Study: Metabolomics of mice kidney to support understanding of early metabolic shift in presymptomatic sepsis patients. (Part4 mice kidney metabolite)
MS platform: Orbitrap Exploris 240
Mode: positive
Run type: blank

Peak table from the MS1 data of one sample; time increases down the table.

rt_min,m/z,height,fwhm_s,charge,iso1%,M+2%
8.92,374.327,1.4e5,3,-,-,-
8.92,267.925,1.3e5,11,-,-,-
8.92,168.919,1.1e5,11,-,-,-
8.93,281.173,3.8e5,3,-,-,-
8.93,203.128,3.6e5,7,-,-,-
8.93,167.055,2.8e5,3,-,-,-
8.93,143.070,2.4e5,5,-,-,-
8.93,111.044,2.2e5,9,-,-,-
8.93,681.996,1.2e5,12,-,-,-
8.93,237.185,1.0e5,10,-,-,-
8.93,185.081,9.7e4,3,-,-,-
8.93,236.072,9.6e4,9,-,-,-
8.93,287.149,7.5e4,5,-,-,-
8.94,223.064,4.7e5,3,-,-,-
8.94,371.101,3.1e5,3,-,-,-
8.94,298.082,1.9e5,3,-,-,-
8.94,299.062,1.4e5,3,-,-,-
8.94,335.165,1.1e5,5,-,-,-
8.94,357.147,1.0e5,5,-,-,-
8.94,227.127,9.3e4,10,-,-,-
8.94,99.044,8.0e4,9,-,-,-
8.94,282.279,7.3e4,5,-,-,-
8.94,518.813,6.9e4,6,-,-,-
8.95,330.210,1.8e5,10,-,-,-
8.95,565.567,1.0e5,7,-,-,-
8.95,654.259,9.7e4,9,-,-,-
8.95,149.961,8.6e4,5,-,-,-
8.95,281.912,7.1e4,7,-,-,-
8.96,256.227,1.1e5,3,-,-,-
8.96,368.425,9.8e4,12,-,-,-
8.96,273.185,7.5e4,7,-,-,-
8.96,225.148,7.5e4,4,-,-,-
8.96,548.452,7.4e4,9,-,-,-
8.97,317.115,4.1e5,4,-,-,-
8.97,359.291,2.9e5,4,-,-,-
8.97,698.264,2.6e5,13,1,30,-
8.97,256.263,2.1e5,85,-,-,-
8.97,310.201,1.8e5,4,-,-,-
8.97,364.834,9.5e4,8,-,-,-
8.98,233.211,4.5e5,4,-,-,-
8.98,413.266,8.8e4,11,-,-,-
8.99,332.331,2.3e5,5,-,-,-
8.99,194.116,1.9e5,14,-,-,-
8.99,685.436,1.7e5,13,-,-,-
8.99,173.078,1.3e5,19,-,-,-
8.99,250.178,1.2e5,12,-,-,-
8.99,158.154,1.1e5,9,-,-,-
8.99,535.336,9.1e4,7,-,-,-
9.01,217.143,3.1e5,4,-,-,-
9.01,277.237,2.9e5,3,-,-,-
9.01,683.294,1.7e5,14,-,-,-
9.01,309.204,1.7e5,13,-,-,-
9.01,298.877,1.2e5,14,-,-,-
9.02,359.243,2.8e5,4,-,-,-
9.02,415.211,1.1e5,11,-,-,-
9.02,361.327,1.1e5,12,-,-,-
9.03,293.209,2.4e5,5,-,-,-
9.03,600.698,9.1e4,3,-,-,-
9.04,301.248,2.3e5,3,-,-,-
9.04,300.202,9.4e4,12,-,-,-
9.05,355.215,3.4e5,3,-,-,-
9.06,183.174,2.5e5,4,-,-,-
9.07,415.248,2.9e5,6,-,-,-
9.07,727.480,2.4e5,3,-,-,-
9.07,659.482,2.3e5,21,2,93,-
9.07,444.807,2.0e5,10,-,-,-
9.07,316.321,1.8e5,3,-,-,-
9.07,192.972,1.7e5,81,-,-,-
9.07,90.091,1.5e5,78,-,-,-
9.08,357.244,4.1e5,5,-,-,-
9.08,406.297,3.4e5,4,-,-,-
9.08,375.255,3.0e5,4,-,-,-
9.08,118.979,1.9e5,86,-,-,-
9.08,411.253,1.8e5,5,-,-,-
9.08,394.317,1.7e5,3,-,-,-
9.08,388.254,1.6e5,40,-,-,-
9.08,333.299,1.4e5,18,-,-,-
9.08,217.106,1.2e5,21,-,-,-
9.08,114.066,1.2e5,17,-,-,-
9.09,231.159,1.6e5,22,-,-,-
9.09,288.922,1.5e5,18,-,-,-
9.09,396.241,1.5e5,4,-,-,-
9.09,792.367,1.5e5,7,-,-,-
9.09,304.176,1.4e5,19,-,-,-
9.09,116.071,1.4e5,65,-,-,-
9.10,748.720,3.1e5,5,-,-,-
9.10,709.637,2.9e5,5,-,-,-
9.12,297.082,2.6e5,3,-,-,-
9.12,226.951,2.1e5,23,-,-,-
9.12,450.825,1.6e5,24,-,-,-
9.12,460.780,1.5e5,18,-,-,-
9.12,83.060,1.2e5,20,-,-,-
9.12,196.170,1.2e5,5,-,-,-
9.13,592.129,2.3e5,3,-,-,-
9.14,421.323,4.5e5,3,-,-,-
9.14,363.320,4.5e5,3,-,-,-
9.14,313.274,1.9e5,69,-,-,-
9.15,102.091,1.3e5,6,-,-,-
9.16,749.034,2.9e5,7,-,-,-
9.16,194.116,2.0e5,8,-,-,-
